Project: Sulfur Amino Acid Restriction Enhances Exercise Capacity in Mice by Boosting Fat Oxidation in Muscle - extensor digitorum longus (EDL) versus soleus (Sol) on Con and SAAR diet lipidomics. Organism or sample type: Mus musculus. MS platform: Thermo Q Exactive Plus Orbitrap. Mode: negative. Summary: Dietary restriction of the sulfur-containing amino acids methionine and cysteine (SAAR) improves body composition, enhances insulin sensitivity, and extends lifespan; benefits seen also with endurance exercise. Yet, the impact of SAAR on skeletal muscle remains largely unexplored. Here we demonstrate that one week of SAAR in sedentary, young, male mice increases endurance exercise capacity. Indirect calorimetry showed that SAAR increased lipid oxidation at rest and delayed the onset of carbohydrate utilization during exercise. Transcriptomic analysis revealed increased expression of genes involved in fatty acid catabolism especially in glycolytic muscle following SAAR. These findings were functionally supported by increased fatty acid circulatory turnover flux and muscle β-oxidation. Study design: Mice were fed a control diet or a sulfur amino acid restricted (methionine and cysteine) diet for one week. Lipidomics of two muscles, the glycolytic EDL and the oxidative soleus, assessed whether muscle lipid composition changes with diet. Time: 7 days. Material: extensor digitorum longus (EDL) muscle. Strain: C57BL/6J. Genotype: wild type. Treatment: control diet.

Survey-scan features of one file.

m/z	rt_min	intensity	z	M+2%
599.248	6.79	1.4e6	1	21
327.218	6.79	1.2e6	-	-
345.148	6.79	1.0e6	-	-
621.314	6.81	1.5e6	1	-
477.250	6.81	1.3e6	1	-
309.171	6.83	1.1e7	1	2
321.208	6.83	2.2e6	1	-
225.150	6.83	1.5e6	-	-
277.181	6.83	9.5e5	-	-
271.134	6.88	2.9e6	1	-
339.182	6.88	2.8e6	1	-
267.197	6.88	2.4e6	1	-
351.218	6.88	1.4e6	1	-
241.145	6.88	9.3e5	-	-
223.134	6.90	2.7e6	1	-
359.187	6.90	2.3e6	1	-
297.207	6.93	1.3e6	1	-
211.134	6.95	3.0e6	1	-
607.298	6.95	2.2e6	1	-
257.176	6.95	1.6e6	1	-
251.166	6.95	1.1e6	1	-
207.139	7.00	5.0e6	1	-
241.181	7.00	2.5e6	1	-
525.250	7.00	1.9e6	1	-
209.155	7.00	1.6e6	1	-
239.129	7.02	1.6e7	1	1
219.103	7.02	5.4e6	1	-
341.234	7.02	2.7e6	1	-
416.022	7.02	2.5e6	1	-
353.197	7.02	1.5e6	-	-
263.166	7.11	3.1e6	1	-
253.181	7.11	2.1e6	1	-
335.223	7.14	2.1e7	1	2
371.199	7.14	2.0e6	1	37
299.166	7.14	1.9e6	1	-
395.244	7.14	1.4e6	1	-
496.065	7.14	1.3e6	1	106
355.249	7.14	9.2e5	1	-
293.176	7.16	1.3e7	1	2
236.106	7.16	2.9e6	1	-
315.197	7.16	2.4e6	1	-
221.155	7.16	2.0e6	1	-
295.155	7.16	1.1e6	1	-
265.148	7.18	5.7e7	1	4
255.197	7.18	2.4e7	1	1
311.223	7.18	2.6e6	1	-
313.239	7.18	2.2e6	1	-
297.153	7.20	2.1e7	1	5
341.176	7.20	1.8e6	1	-
271.192	7.20	1.3e6	1	-
257.213	7.20	1.0e6	1	-
279.164	7.23	2.6e6	1	6
285.150	7.23	1.8e6	1	-
327.254	7.23	1.2e6	1	-
327.197	7.23	1.1e6	1	-
323.223	7.23	1.0e6	1	-
333.208	7.27	3.1e6	1	-
329.213	7.27	1.5e6	1	-
313.182	7.27	1.5e6	1	-
227.202	7.27	9.9e5	1	-
387.158	7.30	2.5e6	1	31
255.080	7.30	2.5e6	1	32
369.265	7.32	9.5e5	1	-
337.239	7.34	5.1e6	1	2
285.207	7.34	3.3e6	1	-
325.239	7.37	3.8e6	1	-
273.090	7.37	1.1e6	1	31
249.150	7.39	6.3e6	1	-
353.201	7.39	2.7e6	1	5
397.227	7.41	1.4e6	1	-
311.169	7.44	1.3e7	1	5
421.227	7.44	1.1e7	1	3
319.228	7.44	3.2e6	1	-
401.187	7.48	3.1e6	1	-
253.218	7.48	1.5e6	1	-
299.223	7.48	1.2e6	1	-
383.281	7.53	2.4e6	1	-
433.141	7.53	1.1e6	1	-
275.165	7.55	2.5e6	1	-
267.197	7.58	1.3e6	1	-
283.228	7.60	2.1e6	1	-
355.286	7.60	1.5e6	1	-
371.200	7.60	1.2e6	1	32
325.185	7.62	1.9e7	1	5
271.228	7.62	3.7e6	1	-
353.270	7.62	1.1e6	1	-
315.197	7.67	4.3e6	1	-
301.181	7.69	1.5e6	1	-
388.156	7.72	2.6e6	1	4
279.233	7.72	2.3e6	1	-
295.228	7.74	1.5e6	1	-
233.155	7.76	7.3e7	1	1
331.192	7.76	2.1e6	1	-
313.181	7.79	5.5e7	1	2
247.170	7.79	7.4e6	1	2
395.184	7.79	2.1e6	1	-
474.023	7.79	1.5e6	1	93
297.244	7.81	1.9e7	1	2
277.181	7.81	6.7e6	1	2
275.165	7.81	5.7e6	1	-
345.207	7.83	9.3e6	1	3
255.233	7.88	5.6e6	1	1
327.197	7.88	2.1e6	1	-
458.349	7.88	1.3e6	1	-
339.200	7.90	8.4e6	1	5
249.150	7.90	1.4e6	1	-
327.254	7.93	3.6e6	1	3
269.212	7.95	9.4e6	1	-
367.286	7.95	2.9e6	1	-
273.135	7.95	1.3e6	1	-
521.363	7.97	1.2e7	1	4
311.260	7.97	4.0e6	1	2
578.347	8.00	2.7e6	1	7
626.347	8.02	1.7e6	1	-
524.278	8.04	1.7e6	1	-
317.212	8.07	6.2e6	1	3
341.270	8.07	1.6e6	1	-
281.249	8.09	4.4e6	1	-
425.328	8.09	1.3e6	1	-
484.365	8.11	1.6e6	1	6
327.197	8.18	1.8e6	1	-
554.347	8.21	2.4e7	1	6
480.310	8.21	1.3e6	1	6
636.350	8.21	1.1e6	1	-
685.397	8.23	1.3e6	1	-
221.155	8.25	2.7e6	1	-
257.155	8.28	1.4e7	1	1
299.259	8.28	5.5e6	1	2
331.192	8.28	4.3e6	1	2
315.254	8.28	2.1e6	1	-
325.275	8.28	1.3e6	1	-
250.145	8.30	1.0e7	1	1
473.283	8.35	4.0e6	1	6
452.279	8.35	1.2e6	1	-
307.228	8.37	9.1e5	1	-
580.363	8.42	3.0e6	1	6
337.275	8.42	9.6e5	1	-
329.176	8.44	3.3e6	1	3
249.150	8.44	2.2e6	1	-
345.207	8.49	9.2e5	1	-
339.291	8.51	1.2e7	1	2
297.244	8.54	1.3e7	1	-
369.301	8.58	2.3e6	1	3
321.244	8.61	1.3e6	1	-
409.333	8.63	1.2e6	1	-
353.307	8.70	2.0e6	1	-
319.228	8.75	7.3e6	1	3
271.171	8.75	6.1e6	1	2
213.186	8.75	2.3e6	1	-
269.213	8.80	6.1e6	1	2
377.234	8.80	1.1e6	1	-
504.266	8.89	1.2e6	1	7
271.228	9.03	1.9e6	1	-
685.397	9.03	1.2e6	1	13
315.197	9.03	9.1e5	1	-
582.378	9.06	1.4e7	1	7
480.310	9.20	1.5e6	1	4
213.186	9.25	1.8e6	1	-
297.186	9.29	9.0e6	1	2
381.338	9.34	7.2e6	1	3
411.348	9.37	1.5e6	1	4
775.621	9.37	9.3e5	1	16
285.186	9.46	3.8e6	1	-
255.176	9.46	1.8e6	1	3
367.189	9.46	1.0e6	1	-
317.212	9.46	1.0e6	1	-
655.422	9.48	4.7e6	1	11
451.379	9.48	1.2e6	1	-
928.556	9.48	1.0e6	1	-
691.399	9.51	2.2e6	1	28
718.417	9.51	1.3e6	1	10
955.630	9.51	1.0e6	1	23
607.377	9.51	8.9e5	1	-
299.202	9.53	3.1e8	1	2
621.393	9.53	1.2e7	1	9
381.205	9.53	1.1e7	1	3
599.411	9.53	3.1e6	1	9
357.160	9.53	1.7e6	1	33
633.392	9.53	1.5e6	1	-
395.189	9.53	1.4e6	1	9
384.179	9.53	1.3e6	1	-
943.583	9.53	1.0e6	1	-
311.202	9.55	1.9e7	1	-
241.217	9.55	3.4e6	1	-
395.353	9.58	1.9e6	1	-
299.033	9.58	1.3e6	1	-
425.364	9.58	1.0e6	1	-
293.176	9.58	9.9e5	1	-
487.328	9.60	1.4e6	1	-
635.408	9.65	3.9e6	1	13
613.427	9.65	1.4e6	1	-
313.037	9.65	1.2e6	1	-
627.442	9.67	4.3e6	1	11
371.176	9.67	1.1e6	1	33
313.217	9.69	2.3e8	1	3
395.220	9.69	8.6e6	1	5
649.424	9.69	8.0e6	1	11
409.205	9.69	1.1e6	1	-
643.495	9.69	9.5e5	1	-
297.244	9.74	9.1e6	1	2
